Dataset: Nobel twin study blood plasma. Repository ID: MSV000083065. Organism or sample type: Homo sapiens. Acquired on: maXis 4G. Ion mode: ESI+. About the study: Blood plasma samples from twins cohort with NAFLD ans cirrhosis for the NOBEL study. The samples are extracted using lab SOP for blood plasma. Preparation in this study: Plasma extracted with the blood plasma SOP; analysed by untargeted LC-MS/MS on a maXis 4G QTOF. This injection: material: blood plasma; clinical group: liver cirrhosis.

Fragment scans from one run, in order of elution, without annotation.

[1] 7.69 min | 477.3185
- weak: 124.9983; 130.0779; 145.1034; 149.0927; 167.1085; 175.1474; 185.1360; 197.0490; 215.0624; 235.0679; 240.0931; 266.1581; 311.2374; 337.2787; 347.2766; 379.3433; 408.7613; 443.3187; 461.1958
- medium: 184.0725; 475.3046
- very strong: 477.3178

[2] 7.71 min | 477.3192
- medium: 104.1068; 121.0987; 125.0008; 152.0673; 155.0885; 184.0717; 210.1303; 228.0317; 259.2011; 271.2151; 275.0697; 357.1808; 366.7108; 368.2589; 399.3300; 420.8095; 439.3364; 443.3539; 444.3107; 460.3152; 475.3033
- very strong: 477.3164

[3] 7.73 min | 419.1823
- weak: 81.0688; 85.0979; 86.0970; 127.1496; 166.0622; 175.0420; 221.0692; 239.1433; 262.1201; 269.2189; 278.3274; 312.2532; 331.2962; 363.2947; 373.3117; 377.0991; 399.1898; 417.2635; 417.3425
- medium: 127.1129; 367.1971
- very strong: 419.1817

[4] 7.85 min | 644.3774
- medium: 140.0687; 146.9809; 181.0467; 187.0049; 187.1111; 189.0972; 206.1055; 301.1417; 343.9582; 424.7873; 546.2563; 587.1171; 610.3673; 642.4109
- strong: 152.0733; 188.0902; 342.3087; 560.3323; 608.3541; 626.3745
- very strong: 341.3055; 644.3807

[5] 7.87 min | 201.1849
- weak: 83.9300; 84.9576; 87.0429; 102.0618; 104.0171; 114.9831; 116.9495; 125.0943; 131.1080; 142.9493; 145.0574; 145.1161; 177.1085
- medium: 83.0860; 89.0616; 95.0865; 97.9909; 117.9575; 135.1031; 179.1036
- strong: 103.0728
- very strong: 201.1868

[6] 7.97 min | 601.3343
- weak: 137.1346
- medium: 86.0947; 95.0833; 124.9969; 185.0723; 196.0944; 227.1174; 268.1300; 272.1466; 299.1349; 315.1598; 342.3133; 343.3080; 547.3685; 598.3210
- strong: 104.1065; 314.1565; 599.3882
- very strong: 184.0741; 313.1547; 341.3064; 598.3834

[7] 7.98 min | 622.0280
- weak: 212.9178; 246.9253; 249.9014; 262.8912; 266.9305; 267.9272; 270.9192; 276.0121; 290.9226; 309.9519; 331.9501; 372.9455; 387.1609; 393.9760; 540.9976; 558.0211; 563.2733; 620.3528
- medium: 184.0771; 283.0204; 540.0159
- very strong: 622.0289

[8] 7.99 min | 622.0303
- weak: 138.0920; 158.9298; 165.0622; 210.9202; 227.9159; 227.9847; 269.9283; 289.9392; 291.9371; 311.9454; 331.9545; 393.9704; 413.9716; 455.9892; 475.9957; 477.9845; 541.0031; 558.0339; 620.3696
- medium: 184.0730; 540.0134
- very strong: 622.0299

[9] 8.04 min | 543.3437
- weak: 95.0828; 147.9866; 162.9472
- medium: 85.1024; 104.1061; 164.9923; 184.0728; 240.1002; 342.3043; 488.2851
- strong: 86.0963
- very strong: 146.9817; 341.3057; 487.2777; 543.3425

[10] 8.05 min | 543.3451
- weak: 95.0867; 109.1036; 164.9938; 364.0237; 489.2861; 507.4970
- medium: 118.9221; 180.9534; 184.0748; 240.0982; 488.2822; 498.4991; 507.3012
- strong: 86.0970; 104.1059; 342.3079
- very strong: 146.9813; 341.3053; 487.2818; 543.3450

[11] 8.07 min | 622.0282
- weak: 226.9717; 232.9199; 243.9394; 249.9265; 250.9160; 274.9321; 290.9328; 324.1335; 351.9527; 413.9760; 563.2817; 620.3988
- medium: 104.1074; 184.0726; 184.9735; 246.9186; 247.9327; 331.9510; 393.9597; 540.0049; 558.0234
- very strong: 622.0289

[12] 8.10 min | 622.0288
- weak: 224.9806; 228.9048; 229.9207; 246.9209; 247.9319; 266.9232; 274.9292; 289.9503; 290.9297; 310.9460; 329.9558; 371.9668; 393.9728; 456.0017; 459.2372; 477.9999; 620.3895; 620.4451
- medium: 184.0723; 540.0040; 541.0173
- very strong: 622.0277

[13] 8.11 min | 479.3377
- medium: 310.3089; 342.3110; 421.2712; 464.3127
- very strong: 341.3056

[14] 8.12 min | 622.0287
- weak: 185.0784; 245.9271; 247.9295; 269.9349; 290.9271; 295.2242; 341.3022; 393.9674; 403.3344; 413.9887; 439.1915; 475.9966; 477.9868; 478.0244; 506.2656; 558.0255; 575.3698
- medium: 184.0759; 207.9466; 540.0040; 620.3927
- very strong: 622.0274

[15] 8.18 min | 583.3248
- medium: 95.0839; 104.1058; 109.0291; 267.2674; 421.2739; 524.3763; 558.3248; 559.8184; 581.3250
- strong: 98.9831; 184.0724; 297.1279; 342.3097; 429.3217; 491.7999; 525.3832; 565.3246; 580.4109; 581.3703; 583.3297
- very strong: 155.0116; 341.3062

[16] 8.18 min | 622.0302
- weak: 127.1361; 225.9497; 229.9283; 243.9394; 245.9284; 249.9002; 267.9434; 269.9373; 311.9460; 494.0016; 524.2720; 562.3011; 613.2971
- medium: 184.0724; 244.9262; 265.0049; 283.0242; 287.9471; 331.9577; 357.0513; 540.0044
- very strong: 622.0299

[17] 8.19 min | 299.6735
- medium: 149.0296; 154.9403; 181.0834; 182.0904; 222.8994; 226.1155; 240.0977; 240.1179; 252.1333; 273.0052; 281.8818; 282.1661; 290.8449; 290.8746; 296.9165
- strong: 86.0975; 104.1061; 112.9918; 136.9311
- very strong: 184.0744; 291.1668; 299.6750

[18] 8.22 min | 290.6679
- medium: 140.8631; 245.2178; 258.0461; 273.1083
- strong: 86.0941; 104.1036; 112.9915; 132.9933; 149.0133; 172.9511; 180.9619; 185.0737; 213.1465; 224.1012; 231.1252; 251.1358; 254.9923; 256.0012; 258.0076; 284.0322; 286.0142
- very strong: 184.0721

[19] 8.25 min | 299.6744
- medium: 83.0827; 95.0837; 104.1082; 129.0922; 136.9295; 143.1057; 151.1470; 180.9540; 217.1701; 221.1196; 236.1273; 291.1665
- strong: 96.0895; 109.1051; 121.0632; 143.0529; 165.1628; 213.1657; 228.9669; 231.8796; 234.2311
- very strong: 299.6759

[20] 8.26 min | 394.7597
- strong: 124.9991; 133.0293; 149.0336; 164.1127; 184.9505; 193.7667; 217.0526; 236.1614; 262.2555; 268.1166; 291.1765; 308.6787; 330.0427; 332.9793; 341.2253; 354.3527; 372.1519; 372.2789; 381.2505; 392.3205
- very strong: 97.1010; 184.0733

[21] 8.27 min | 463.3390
- medium: 119.0834; 140.0694; 141.0929; 147.1142; 173.1297; 175.1447; 184.0752; 187.0743; 264.1410; 331.2592; 363.2431; 379.2415; 382.0443; 411.3409; 425.2982; 427.3316; 429.3388; 445.3370; 447.3388; 460.3172
- strong: 461.3277
- very strong: 463.3412

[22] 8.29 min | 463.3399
- medium: 119.0834; 131.0840; 296.1807; 305.2298; 402.3463; 408.2968
- strong: 105.0700; 184.0762; 203.1796; 245.1938; 299.0665; 307.1847; 311.2505; 398.7499; 411.3232; 421.0383; 427.3217; 446.3353; 461.3215; 461.3750
- very strong: 445.3331; 463.3443

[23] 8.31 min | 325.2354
- medium: 82.9463; 95.9786; 123.0410; 124.0732; 151.1493; 160.1199; 163.0759; 195.0340; 231.0925; 237.1233; 268.1674; 283.2527; 291.3264; 304.7565; 307.2672; 316.1972
- strong: 77.0041; 88.1035; 95.0843; 168.0682; 171.1136
- very strong: 325.2377

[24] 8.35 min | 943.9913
- medium: 163.0148; 231.0788; 231.1884; 239.2312; 248.8130; 284.2710; 384.2542; 415.1817; 425.3196; 437.1897; 479.3437; 503.3239; 528.3284; 539.4482; 569.2715; 599.0917; 780.0072; 794.3382; 940.3581
- strong: 219.0482; 940.4816
- very strong: 943.9986

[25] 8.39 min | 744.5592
- weak: 602.9447
- medium: 104.1074; 185.0725
- strong: 744.5524
- very strong: 184.0732

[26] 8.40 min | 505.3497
- weak: 137.8230; 183.1416; 195.0938; 255.1391; 257.1471; 277.1173; 277.1824; 327.2691; 380.1529; 472.3552; 488.3451; 489.3545; 495.8295
- medium: 113.0574; 261.2257; 285.0595; 441.2537; 485.3186; 502.3980; 503.2657
- strong: 503.3339
- very strong: 505.3546

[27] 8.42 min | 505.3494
- weak: 134.1020; 166.0620; 466.3711; 467.1323
- medium: 131.0795; 140.0706; 281.1459; 345.0329; 361.2371; 379.2424; 380.7693; 397.2718; 397.7409; 423.2053; 423.2367; 425.2130; 463.2395; 482.2520; 487.3405; 502.3201
- strong: 503.3323
- very strong: 505.3520

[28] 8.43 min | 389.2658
- weak: 95.0818; 119.0831; 121.1061; 125.0612; 131.0836; 165.1248; 175.1104; 177.1285; 184.0726; 204.1806; 237.1154; 273.1727; 275.1947; 280.1481; 294.2053; 311.9934; 329.2486; 337.2022; 347.3205; 372.3188
- strong: 387.2487
- very strong: 389.2662

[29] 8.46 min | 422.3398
- weak: 329.2514; 420.3206
- medium: 289.2146; 367.1952; 403.3252; 405.3331; 422.3383
- very strong: 142.0264

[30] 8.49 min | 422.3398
- weak: 271.1037; 300.6779; 387.3215
- medium: 86.0984; 124.9976; 367.1895; 385.3201; 405.3272; 420.3112; 422.3434
- very strong: 142.0267
